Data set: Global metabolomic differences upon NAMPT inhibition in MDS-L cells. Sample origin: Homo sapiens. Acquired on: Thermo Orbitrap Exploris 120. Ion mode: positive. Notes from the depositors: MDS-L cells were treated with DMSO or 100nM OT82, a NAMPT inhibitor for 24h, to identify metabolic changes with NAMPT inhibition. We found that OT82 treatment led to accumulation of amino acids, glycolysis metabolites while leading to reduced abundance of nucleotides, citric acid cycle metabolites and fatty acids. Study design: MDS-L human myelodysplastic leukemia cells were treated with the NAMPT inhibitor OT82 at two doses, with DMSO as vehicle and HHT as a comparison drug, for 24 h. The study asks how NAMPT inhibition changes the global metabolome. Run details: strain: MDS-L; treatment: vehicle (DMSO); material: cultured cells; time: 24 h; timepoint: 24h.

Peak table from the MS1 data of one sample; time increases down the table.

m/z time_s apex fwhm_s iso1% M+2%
100.014 14 2.9e5 12 - -
112.520 14 7.1e4 2 - -
89.002 14 4.5e4 14 - -
175.955 14 4.0e4 28 - -
157.086 14 3.0e4 16 - -
97.029 14 2.9e4 11 - -
115.964 14 3.3e5 25 - -
78.999 15 1.1e5 28 - -
299.889 15 2.8e4 25 - -
264.381 15 2.8e4 5 - -
129.055 15 6.5e4 12 - -
155.993 15 3.1e4 5 - -
258.887 15 2.7e4 21 - -
119.029 16 3.6e4 1 - -
93.034 16 3.5e4 9 - -
284.911 16 3.3e4 25 - -
91.505 16 3.0e5 17 - -
163.940 16 3.9e4 24 - -
188.164 16 2.6e4 20 - -
270.887 16 2.9e4 18 - -
159.006 17 2.9e4 20 - -
172.996 17 2.6e4 4 - -
113.029 17 3.0e4 6 - -
97.534 17 2.9e4 22 - -
187.960 18 4.1e4 23 - -
317.900 18 4.9e4 14 - -
217.003 18 4.4e4 20 - -
259.402 18 4.2e4 7 - -
152.071 18 3.1e4 32 - -
173.081 18 2.8e4 5 - -
303.884 18 1.5e5 21 - -
175.942 18 3.2e4 6 - -
291.378 18 2.8e4 10 - -
148.977 19 4.1e5 25 - -
204.967 19 1.1e5 24 - -
174.977 19 4.4e4 23 - -
135.945 19 2.8e4 23 - -
208.944 19 4.5e4 22 - -
252.886 19 3.6e4 10 - -
149.956 19 1.6e5 17 - -
119.029 19 4.4e4 6 - -
261.891 19 3.7e4 9 - -
190.988 20 2.7e4 21 - -
101.011 20 9.9e4 4 - -
292.376 20 9.7e4 10 - -
266.884 20 7.9e4 7 - -
255.376 20 7.5e4 3 - -
254.949 21 7.8e4 22 - -
238.431 21 3.8e4 5 - -
186.993 21 6.7e4 23 - -
306.892 21 2.8e4 22 - -
100.014 22 2.3e5 16 - -
112.520 22 6.8e4 1 - -
173.081 22 2.9e4 2 - -
128.971 22 2.7e4 23 - -
159.962 23 7.5e4 23 - -
129.055 23 5.9e4 4 - -
271.917 23 2.6e4 16 - -
169.998 24 3.3e4 14 - -
101.011 24 9.0e4 8 - -
273.891 24 6.0e4 8 - -
227.983 24 3.7e4 18 - -
142.086 24 2.6e4 15 - -
278.897 25 2.8e4 23 - -
112.520 26 7.2e4 4 - -
129.066 26 3.7e4 34 - -
97.010 26 3.1e4 1 - -
140.071 26 2.8e4 17 - -
97.992 27 3.0e4 31 - -
101.012 27 1.0e5 5 - -
112.021 27 3.3e4 2 - -
102.034 28 4.3e5 34 - -
177.477 28 3.0e4 21 - -
131.082 28 2.8e4 15 - -
77.500 28 2.7e4 7 - -
97.010 28 2.9e4 5 - -
112.520 29 7.6e4 2 - -
173.080 29 3.3e4 2 - -
131.162 29 3.2e4 15 - -
236.939 29 1.7e5 25 - -
157.086 29 2.8e4 2 - -
129.018 30 2.6e4 15 - -
82.022 30 4.5e4 12 - -
111.044 31 3.4e4 16 - -
481.818 31 3.1e4 9 - -
120.027 32 5.5e4 8 - -
112.520 32 5.3e4 2 - -
483.817 32 2.6e4 5 - -
485.812 32 8.7e4 22 - -
129.055 32 6.0e4 11 - -
508.828 33 3.4e4 15 - -
179.493 33 3.2e4 13 - -
91.028 33 1.4e5 31 - -
159.965 33 9.5e4 27 - -
112.520 33 6.5e4 4 - -
175.977 33 3.5e4 22 - -
204.089 33 2.8e4 2 - -
307.653 34 2.6e5 3 24 -
200.766 34 1.4e5 3 32 -
467.801 34 1.1e5 21 - -
101.012 34 9.0e4 4 - -
176.092 34 5.7e4 3 - -
291.640 34 4.7e4 3 - -
117.935 34 3.2e4 24 - -
308.134 34 3.0e4 3 - -
86.006 34 3.0e4 9 - -
189.008 34 2.9e4 19 - -
300.645 34 5.3e4 4 - -
94.545 34 9.6e4 1 - -
74.032 34 7.2e4 1 - -
101.012 34 1.1e5 2 - -
111.044 34 3.1e4 3 - -
129.020 35 8.8e4 3 - -
103.552 35 6.1e4 2 - -
103.055 35 5.0e4 2 - -
97.552 35 4.3e4 2 - -
229.764 35 3.8e4 1 - -
95.546 35 3.5e4 2 - -
242.623 35 3.5e4 2 - -
187.957 35 2.8e4 19 - -
110.009 35 3.2e5 2 14 15
74.531 35 2.7e5 2 - -
74.032 35 2.4e5 2 - -
100.025 35 2.0e5 2 - -
91.543 35 1.8e5 2 - -
91.045 35 1.1e5 2 - -
84.038 35 8.7e4 2 - -
141.051 35 8.6e4 2 - -
248.090 35 4.7e4 2 - -
466.817 35 2.8e4 10 - -
85.065 35 2.7e4 22 - -
102.022 35 2.7e4 2 - -
123.040 35 4.0e5 2 12 15
343.145 35 1.9e5 2 31 -
84.081 35 1.7e5 4 - -
72.028 35 1.2e5 2 - -
89.545 35 9.7e4 2 - -
82.014 35 8.8e4 2 - -
255.939 35 8.1e4 2 - -
250.960 35 7.6e4 2 - -
169.046 35 7.3e4 3 - -
242.000 35 5.7e4 2 - -
132.077 35 5.3e4 2 - -
273.950 35 4.3e4 2 - -
97.053 35 3.7e4 2 - -
168.051 35 3.2e4 2 - -
168.444 35 2.9e4 2 - -
102.553 36 4.3e5 2 - -
94.546 36 3.4e5 2 - -
95.044 36 3.3e5 2 - -
96.553 36 2.9e5 2 - -
94.547 36 2.0e5 2 - -
152.036 36 1.8e5 2 - -
102.115 36 1.5e5 3 - -
74.033 36 9.9e4 2 - -
71.529 36 7.5e4 2 - -
103.053 36 7.5e4 2 - -
146.030 36 6.8e4 2 - -
244.947 36 6.2e4 2 - -
227.944 36 4.2e4 2 - -
118.035 36 3.4e4 2 - -
103.050 36 3.2e4 3 - -
159.065 36 2.8e4 31 - -
265.016 36 2.7e4 2 - -
203.007 36 2.6e4 2 - -
204.086 36 2.6e4 3 - -
65.073 36 3.4e5 3 - -
112.112 36 3.1e5 4 8 -
93.602 36 2.1e5 2 - -
85.089 36 1.7e5 2 - -
85.045 36 4.3e4 1 - -
305.148 36 2.6e5 1 - -
147.113 36 1.4e5 2 - -
208.087 36 7.8e4 1 - -
304.894 37 4.0e5 2 - -
204.957 37 3.9e5 2 - -
306.895 37 1.7e5 2 - -
372.882 37 1.7e5 2 - -
253.910 37 1.6e5 1 - -
236.907 37 1.3e5 1 - -
225.915 37 1.3e5 1 - -
275.892 37 1.1e5 2 - -
349.892 37 9.1e4 1 - -
238.907 37 8.0e4 1 - -
510.857 37 7.4e4 1 - -
342.930 37 7.4e4 2 - -
307.893 37 6.9e4 2 - -
308.890 37 6.2e4 1 - -
361.890 37 5.0e4 2 - -
168.919 37 3.9e4 2 - -
544.895 37 3.2e5 2 - -
440.869 37 1.8e5 2 - -
442.870 37 9.8e4 1 - -
644.832 37 9.1e4 1 - -
776.830 37 8.7e4 1 - -
374.882 37 8.4e4 2 - -
613.884 37 6.7e4 2 - -
578.845 37 6.1e4 1 - -
389.884 37 5.7e4 1 - -
714.820 37 5.7e4 1 - -
